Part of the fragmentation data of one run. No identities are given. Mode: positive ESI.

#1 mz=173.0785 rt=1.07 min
{"Mz": [114.089,116.090,140.032,156.973,173.078],
 "abundance": [29,27,26,7,100]}

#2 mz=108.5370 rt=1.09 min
{"Mz": [77.940,98.384,98.429,98.511,98.714],
 "abundance": [21,12,30,100,27]}

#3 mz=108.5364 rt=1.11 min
{"Mz": [79.611,81.935,89.502,90.530,96.007,98.512,98.623],
 "abundance": [34,19,30,32,27,100,14]}

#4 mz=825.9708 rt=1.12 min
{"Mz": [236.949,243.888,247.884,248.912,259.956,335.901,337.904,357.911,362.892,468.916,576.886,690.762,724.215,825.974],
 "abundance": [29,31,31,32,40,37,34,51,36,29,33,29,40,100]}

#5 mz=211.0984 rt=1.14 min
{"Mz": [105.034,112.971,149.060,156.080,189.032,195.121],
 "abundance": [56,66,100,54,64,35]}

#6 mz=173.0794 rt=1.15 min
{"Mz": [114.089,146.030,155.061,173.076],
 "abundance": [40,29,44,100]}

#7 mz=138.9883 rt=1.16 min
{"Mz": [84.960,102.969,116.970,121.967,132.967,134.985],
 "abundance": [77,100,43,29,37,25]}

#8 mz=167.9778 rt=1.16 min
{"Mz": [89.062,98.957,126.092,132.079,133.964,140.034,144.963,149.938,151.069,151.094],
 "abundance": [41,90,69,64,17,100,99,60,70,74]}

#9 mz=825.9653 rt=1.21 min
{"Mz": [245.882,247.887,261.905,337.890,341.936,356.888,420.705,465.967,476.770,581.930,586.957,650.812,664.844,825.959],
 "abundance": [70,76,86,100,69,61,56,59,72,72,56,72,62,93]}

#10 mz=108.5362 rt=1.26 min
{"Mz": [87.001,97.514,98.511,99.529],
 "abundance": [26,30,100,7]}

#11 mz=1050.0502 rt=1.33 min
{"Mz": [114.098,129.050,132.112,134.049,225.031,733.360,750.792,786.053,793.909,798.003,948.292,1005.070,1005.947,1006.003],
 "abundance": [27,100,66,25,16,21,22,30,20,21,16,21,38,24]}

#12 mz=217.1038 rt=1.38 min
{"Mz": [108.975,149.014,155.991,158.186,167.079,179.992,192.978,201.002,217.106],
 "abundance": [33,52,40,45,38,54,54,49,100]}

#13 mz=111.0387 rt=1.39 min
{"Mz": [79.018,88.015,91.028,96.009,99.012,100.035],
 "abundance": [77,55,100,70,97,93]}

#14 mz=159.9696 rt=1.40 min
{"Mz": [97.970,102.090,113.962,114.968,118.950,136.061,136.953,141.057,141.092,141.953,142.100],
 "abundance": [94,54,37,24,27,53,62,46,100,38,40]}

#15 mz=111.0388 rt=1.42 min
{"Mz": [79.016,87.005,88.022,91.906,97.028],
 "abundance": [76,30,100,25,75]}

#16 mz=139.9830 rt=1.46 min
{"Mz": [84.955,102.971,116.970,139.980],
 "abundance": [33,38,21,100]}

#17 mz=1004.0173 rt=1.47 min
{"Mz": [84.911,395.895,573.015,668.688,675.057,827.175,862.116,868.883,943.925,943.989,944.151,944.983,945.037,945.994],
 "abundance": [29,35,34,22,21,27,21,18,19,100,24,54,22,28]}

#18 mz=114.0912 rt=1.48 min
{"Mz": [113.060,113.077,113.964,114.091],
 "abundance": [10,9,7,100]}

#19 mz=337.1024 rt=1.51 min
{"Mz": [116.075,206.973,208.030,272.869,277.181,289.908,305.121,335.173,337.103],
 "abundance": [25,22,19,22,14,27,12,18,100]}

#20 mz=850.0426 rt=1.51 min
{"Mz": [227.942,247.934,276.880,299.030,319.931,462.986,526.913,557.701,563.174,675.977,684.761,808.001,809.001,850.041],
 "abundance": [24,26,22,23,26,25,20,27,25,43,22,100,38,33]}

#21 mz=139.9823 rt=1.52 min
{"Mz": [84.957,98.961,102.972,104.076,118.967,120.980,121.027,123.078,139.982],
 "abundance": [44,31,35,8,20,37,33,36,100]}

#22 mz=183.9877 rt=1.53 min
{"Mz": [95.082,97.970,98.967,113.962,120.082,123.043,123.085,125.033,125.984,131.976,141.961,159.969,167.071,177.979],
 "abundance": [40,62,38,31,52,35,47,50,36,95,71,100,39,44]}

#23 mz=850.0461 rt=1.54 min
{"Mz": [228.906,267.998,297.238,300.933,380.812,451.956,454.940,482.971,523.965,543.951,563.972,607.972,807.997,850.044],
 "abundance": [27,20,22,26,24,31,26,24,29,31,38,24,100,36]}

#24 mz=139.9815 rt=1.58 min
{"Mz": [81.068,82.029,84.962,102.968,116.966],
 "abundance": [41,71,100,74,54]}

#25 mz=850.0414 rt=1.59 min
{"Mz": [234.986,262.923,359.948,391.925,428.961,543.984,624.469,675.972,693.972,697.713,733.774,807.998,809.002,850.047],
 "abundance": [24,30,30,29,25,23,26,27,26,29,26,100,24,39]}

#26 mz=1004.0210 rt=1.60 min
{"Mz": [433.941,545.886,546.923,621.071,672.055,688.084,737.387,795.769,882.011,895.268,943.996,944.994,945.153,949.302],
 "abundance": [23,18,21,19,17,29,24,22,31,23,100,22,8,9]}

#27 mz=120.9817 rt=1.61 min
{"Mz": [84.957,84.973,90.525,91.457,99.531,108.534,111.035],
 "abundance": [44,36,66,3,100,27,32]}

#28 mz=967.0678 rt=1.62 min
{"Mz": [291.908,395.029,460.841,563.939,585.980,677.967,748.936,789.964,790.020,816.620,922.009,923.011,923.334,924.047],
 "abundance": [15,12,12,12,22,16,11,24,16,13,100,25,16,20]}

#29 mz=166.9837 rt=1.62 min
{"Mz": [84.958,115.970,121.108,123.043,125.985,129.956,131.069,139.987,143.999,144.965,148.978,148.995,149.043,166.986],
 "abundance": [100,54,48,39,50,43,51,59,48,37,42,59,54,40]}

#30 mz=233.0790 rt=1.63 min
{"Mz": [171.137,177.010,183.913,210.223,215.126,217.133],
 "abundance": [100,67,69,12,96,98]}

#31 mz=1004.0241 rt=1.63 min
{"Mz": [269.138,346.876,636.755,672.101,715.734,739.959,744.742,821.878,943.994,944.097,944.976,945.062,949.253,1000.670],
 "abundance": [42,19,39,27,33,22,26,30,100,23,16,21,16,29]}

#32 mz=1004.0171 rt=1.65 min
{"Mz": [403.062,411.943,635.792,688.700,705.707,721.649,734.512,770.971,790.004,901.053,943.997,945.025,945.979,947.355],
 "abundance": [31,33,35,37,29,45,46,65,29,29,100,39,33,33]}

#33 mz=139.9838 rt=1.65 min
{"Mz": [113.962,116.964,117.982,120.010,120.983,139.982],
 "abundance": [39,49,15,18,50,100]}

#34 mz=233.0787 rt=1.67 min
{"Mz": [118.967,161.130,167.956,180.035,205.018,217.107,218.113,233.076],
 "abundance": [17,40,31,31,26,28,24,100]}

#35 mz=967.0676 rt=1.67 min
{"Mz": [229.918,312.899,346.931,543.956,602.153,679.963,725.772,743.554,887.676,922.001,922.072,922.998,923.062,924.020],
 "abundance": [24,23,21,24,38,22,18,22,31,100,21,22,23,20]}

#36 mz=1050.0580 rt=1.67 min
{"Mz": [114.098,125.031,129.052,130.053,132.112,137.880,517.107,627.224,734.593,750.639,904.780,925.219,1000.110,1023.983],
 "abundance": [30,38,20,43,100,23,22,25,18,18,35,23,19,22]}

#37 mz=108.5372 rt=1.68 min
{"Mz": [88.837,98.512,99.499],
 "abundance": [3,100,22]}

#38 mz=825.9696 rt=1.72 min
{"Mz": [175.988,245.898,265.903,268.884,282.970,319.929,338.892,531.093,581.949,636.820,647.161,811.045,823.497,825.966],
 "abundance": [29,25,38,36,26,33,26,34,25,42,28,27,27,100]}

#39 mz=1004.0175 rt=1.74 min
{"Mz": [365.130,579.061,665.362,677.975,708.852,753.611,792.235,808.584,922.018,943.989,944.158,944.988,945.994,949.994],
 "abundance": [13,16,16,15,14,14,17,26,14,100,13,25,18,14]}

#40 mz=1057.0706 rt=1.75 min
{"Mz": [132.112,136.077,216.917,561.915,686.052,734.884,873.653,902.330,944.026,944.976,945.948,1009.083,1015.933,1037.194],
 "abundance": [62,46,39,43,47,41,41,31,100,35,48,36,34,30]}

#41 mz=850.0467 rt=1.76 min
{"Mz": [155.004,227.930,245.935,246.911,449.967,563.962,625.144,675.980,786.844,807.999,808.103,809.006,848.018,850.037],
 "abundance": [18,19,17,20,30,18,17,27,19,100,20,31,17,23]}

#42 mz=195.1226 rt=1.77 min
{"Mz": [122.950,145.953,151.165,158.997,176.980,179.105],
 "abundance": [98,71,98,100,78,95]}

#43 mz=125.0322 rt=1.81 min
{"Mz": [81.013,90.016,97.063,106.939,107.066,125.032],
 "abundance": [92,97,83,79,100,86]}

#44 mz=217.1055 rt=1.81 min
{"Mz": [172.976,181.128,181.211,183.105,198.042,199.000,217.104],
 "abundance": [47,46,7,31,25,22,100]}

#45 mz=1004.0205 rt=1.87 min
{"Mz": [80.950,381.958,410.984,592.707,616.788,646.761,668.740,772.274,791.770,824.667,829.985,897.125,943.976,944.986],
 "abundance": [26,24,33,32,25,32,26,25,34,27,28,28,100,40]}

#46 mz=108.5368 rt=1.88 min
{"Mz": [87.003,90.950,91.073],
 "abundance": [99,100,50]}

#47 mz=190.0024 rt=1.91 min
{"Mz": [116.972,125.986,126.005,133.084,143.996,149.969,155.106,162.004,162.998,167.933,167.977,170.958,177.995,187.124],
 "abundance": [54,42,36,41,63,56,54,38,41,25,100,34,41,41]}

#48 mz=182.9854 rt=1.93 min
{"Mz": [96.971,109.106,112.971,113.967,125.058,141.961,142.041,143.957,147.074,147.888,156.140,159.970,165.087,177.976],
 "abundance": [12,15,18,21,15,35,19,6,18,16,21,100,16,11]}

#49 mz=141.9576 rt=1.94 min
{"Mz": [83.047,97.097,102.032,111.035,111.071,118.959,124.960,125.100],
 "abundance": [59,19,100,12,9,48,35,38]}

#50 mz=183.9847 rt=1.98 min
{"Mz": [97.964,97.982,105.033,113.965,114.960,125.982,130.907,132.969,141.959,148.975,159.969,160.961,165.094,177.976],
 "abundance": [37,36,46,64,53,50,47,45,50,99,81,49,70,100]}

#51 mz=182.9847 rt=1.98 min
{"Mz": [97.966,125.036,130.051,131.972,140.979,141.962,143.035,158.982,159.970,160.970,161.062,161.969,163.963,177.982],
 "abundance": [13,21,19,30,19,41,29,26,100,17,35,16,25,25]}

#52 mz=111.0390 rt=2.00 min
{"Mz": [77.998,87.005,91.030,96.007,100.032,108.963],
 "abundance": [52,51,54,100,50,17]}

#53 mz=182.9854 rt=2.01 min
{"Mz": [97.970,114.955,125.065,132.173,140.032,140.958,141.012,141.910,141.960,142.069,156.137,159.968,165.999,177.987],
 "abundance": [90,35,27,34,29,31,33,33,71,29,28,100,27,24]}

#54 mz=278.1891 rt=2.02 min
{"Mz": [105.090,133.865,141.090,149.025,193.063,193.091,205.087,249.100,250.936,261.230],
 "abundance": [57,33,53,58,46,53,100,36,42,45]}

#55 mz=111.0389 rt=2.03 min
{"Mz": [90.524,90.655,96.011,96.518,98.513,98.797,98.848,99.012,99.532,108.536],
 "abundance": [48,9,100,18,92,37,12,54,94,33]}

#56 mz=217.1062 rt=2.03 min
{"Mz": [125.984,143.993,159.075,168.118,194.946,198.129,198.179],
 "abundance": [100,68,74,19,72,94,44]}

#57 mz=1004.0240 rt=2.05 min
{"Mz": [233.073,430.869,538.153,587.602,636.729,678.761,701.014,792.845,921.999,929.991,943.988,959.035,961.345,974.245],
 "abundance": [21,20,34,28,23,27,22,34,25,21,100,20,34,19]}

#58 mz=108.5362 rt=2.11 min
{"Mz": [87.005,89.506,90.950,98.512,99.559],
 "abundance": [17,16,21,100,6]}

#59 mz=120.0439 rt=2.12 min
{"Mz": [84.959,102.969,118.017],
 "abundance": [60,51,100]}

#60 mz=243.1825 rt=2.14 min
{"Mz": [102.092,123.121,201.984,210.820,243.184],
 "abundance": [22,25,18,8,100]}

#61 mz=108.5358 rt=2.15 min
{"Mz": [81.536,87.001,87.061,97.512,98.512,99.533,106.155],
 "abundance": [58,47,9,43,100,46,32]}

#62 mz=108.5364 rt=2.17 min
{"Mz": [87.005,90.944,98.511],
 "abundance": [24,14,100]}

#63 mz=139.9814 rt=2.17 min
{"Mz": [84.960,95.058,102.968,116.964,116.985,139.985],
 "abundance": [100,39,36,45,40,96]}

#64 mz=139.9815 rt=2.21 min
{"Mz": [116.882,116.968,118.015,120.981,121.024,121.985,139.985],
 "abundance": [45,65,60,31,47,44,100]}

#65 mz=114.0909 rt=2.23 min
{"Mz": [112.882,113.058,113.100,114.091],
 "abundance": [17,11,16,100]}

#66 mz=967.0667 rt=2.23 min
{"Mz": [132.985,241.957,247.928,256.971,441.891,453.961,532.922,638.722,677.979,861.042,922.009,923.016,923.992,943.998],
 "abundance": [41,47,32,46,28,34,52,39,34,27,100,74,44,38]}

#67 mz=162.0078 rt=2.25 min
{"Mz": [84.957,105.031,125.999,139.980,143.959,143.995,145.123,162.012],
 "abundance": [47,51,29,84,33,31,34,100]}

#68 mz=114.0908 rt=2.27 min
{"Mz": [113.024,113.058,114.092,114.366],
 "abundance": [17,6,100,4]}

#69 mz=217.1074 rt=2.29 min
{"Mz": [97.099,136.899,155.069,194.949,199.975,217.106],
 "abundance": [37,15,31,34,24,100]}

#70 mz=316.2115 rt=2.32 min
{"Mz": [102.091,123.116,124.119,149.061,183.102,221.112,222.071,223.064,233.088,275.054,283.258,287.034,288.059,316.213],
 "abundance": [100,17,24,71,30,25,32,34,26,22,40,33,27,100]}

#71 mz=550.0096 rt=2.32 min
{"Mz": [115.976,245.941,281.007,283.887,327.955,333.087,360.794,401.794,477.053,525.951,526.988,528.526,531.491,532.087],
 "abundance": [50,28,31,37,38,46,45,38,30,32,100,32,35,35]}

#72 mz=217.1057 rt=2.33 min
{"Mz": [105.033,107.087,139.076,151.928,155.071,155.101,159.002,217.107],
 "abundance": [38,38,28,17,44,32,31,100]}

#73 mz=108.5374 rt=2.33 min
{"Mz": [89.959,107.017],
 "abundance": [100,84]}

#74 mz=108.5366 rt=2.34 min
{"Mz": [78.000,96.011,99.000,105.015],
 "abundance": [100,91,48,67]}

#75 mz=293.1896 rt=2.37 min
{"Mz": [100.047,102.092,107.973,123.120,148.975,193.136,202.107,206.147,227.960,231.997,233.076,236.014,250.936,293.193],
 "abundance": [21,25,20,23,25,86,39,22,22,21,21,21,18,100]}

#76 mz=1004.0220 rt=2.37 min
{"Mz": [80.943,195.035,324.880,512.709,600.647,747.082,842.027,870.237,915.654,934.033,943.991,944.971,945.019,946.010],
 "abundance": [32,36,33,41,33,31,31,36,56,48,100,31,55,34]}

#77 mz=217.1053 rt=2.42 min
{"Mz": [111.044,138.900,155.071,158.982,174.123,183.097,201.123,217.105],
 "abundance": [28,4,26,31,29,10,42,100]}

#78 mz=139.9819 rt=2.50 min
{"Mz": [84.957,86.078,94.030,97.063,102.975,122.959,123.048,139.981],
 "abundance": [22,56,46,78,62,40,48,100]}

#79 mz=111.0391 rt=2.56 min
{"Mz": [88.018,97.028,98.888,99.012,99.028],
 "abundance": [47,47,11,100,36]}

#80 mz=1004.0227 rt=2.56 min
{"Mz": [484.808,572.012,621.928,622.072,689.947,747.919,828.508,871.175,943.979,944.506,944.964,945.010,948.408,963.257],
 "abundance": [52,31,32,31,62,56,47,40,100,39,33,59,56,37]}

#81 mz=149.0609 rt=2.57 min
{"Mz": [89.060,102.060,130.971,132.001,149.063],
 "abundance": [56,45,51,41,100]}

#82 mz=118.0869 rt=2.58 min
{"Mz": [100.024,118.086],
 "abundance": [12,100]}

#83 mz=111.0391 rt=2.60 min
{"Mz": [87.007,88.024,96.011,105.015],
 "abundance": [56,100,51,39]}

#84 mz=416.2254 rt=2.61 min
{"Mz": [117.088,133.049,133.088,134.053,212.136,216.125,242.141,291.026,331.207,341.234,360.065,361.417,377.148,416.227],
 "abundance": [29,30,33,25,41,67,36,26,26,30,20,31,30,100]}

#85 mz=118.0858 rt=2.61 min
{"Mz": [108.011,118.086],
 "abundance": [17,100]}

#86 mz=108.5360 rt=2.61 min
{"Mz": [75.770,86.999,97.516,98.512,98.801,102.345,105.519],
 "abundance": [47,40,74,100,15,33,17]}

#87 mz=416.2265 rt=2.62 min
{"Mz": [123.115,125.036,133.086,159.062,202.151,216.124,270.987,282.967,333.130,359.232,360.997,396.884,398.117,416.223],
 "abundance": [24,27,21,19,22,63,19,22,19,18,16,20,22,100]}

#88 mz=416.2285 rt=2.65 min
{"Mz": [102.092,115.043,123.115,123.142,124.117,145.073,202.109,216.125,242.134,284.189,294.973,331.999,410.947,416.225],
 "abundance": [15,9,17,12,8,11,31,29,8,10,8,8,8,100]}

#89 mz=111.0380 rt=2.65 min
{"Mz": [87.006,97.024,99.009],
 "abundance": [100,16,55]}

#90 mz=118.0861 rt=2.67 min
{"Mz": [99.042,118.088],
 "abundance": [15,100]}

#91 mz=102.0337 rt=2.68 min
{"Mz": [88.025,97.030],
 "abundance": [100,70]}

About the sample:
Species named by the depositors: Homo sapiens
Mass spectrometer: maXis
Preparation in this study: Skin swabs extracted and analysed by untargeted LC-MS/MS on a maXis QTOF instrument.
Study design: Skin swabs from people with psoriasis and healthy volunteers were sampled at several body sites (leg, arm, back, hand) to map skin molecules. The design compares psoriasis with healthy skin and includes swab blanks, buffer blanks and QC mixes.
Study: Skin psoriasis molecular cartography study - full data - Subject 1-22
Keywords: Skin, Psoriasis
